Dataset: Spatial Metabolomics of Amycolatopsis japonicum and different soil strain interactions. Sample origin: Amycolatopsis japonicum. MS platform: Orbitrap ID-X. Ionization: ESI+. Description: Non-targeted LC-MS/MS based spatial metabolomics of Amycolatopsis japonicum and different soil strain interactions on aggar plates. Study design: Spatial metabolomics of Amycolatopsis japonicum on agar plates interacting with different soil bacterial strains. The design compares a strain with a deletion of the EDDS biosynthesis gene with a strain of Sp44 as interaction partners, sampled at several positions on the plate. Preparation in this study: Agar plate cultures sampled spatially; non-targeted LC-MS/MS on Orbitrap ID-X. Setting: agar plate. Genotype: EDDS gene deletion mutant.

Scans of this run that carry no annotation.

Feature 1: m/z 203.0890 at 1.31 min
ProductMz	height
69.0696	159
86.0961	999
203.0890	100

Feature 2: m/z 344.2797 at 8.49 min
ProductMz	height
91.0538	999
254.2476	321

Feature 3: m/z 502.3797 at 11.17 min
ProductMz	height
89.0602	167
94.0580	63
133.0867	103
434.2654	122
502.3820	999

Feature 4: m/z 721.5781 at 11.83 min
ProductMz	height
347.2985	55
397.2816	999

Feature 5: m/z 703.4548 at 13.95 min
ProductMz	height
87.0450	110
89.0606	999
90.0641	124
133.0873	614
134.0908	127
177.1139	140
226.9535	65
503.3065	127
504.3096	196
703.4504	592

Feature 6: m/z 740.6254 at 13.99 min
ProductMz	height
87.0452	165
89.0608	999
95.0867	151
101.0609	91
109.1024	71
117.0918	78
133.0879	730
151.1504	99
177.1150	136
221.1427	93
239.1529	167
245.2143	94
425.3145	65
611.4791	73

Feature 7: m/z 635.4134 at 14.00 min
ProductMz	height
79.9253	15
89.0590	104
90.9760	153
133.0847	51
158.9628	149
226.9500	234
239.1472	116
240.1517	47
635.4136	999
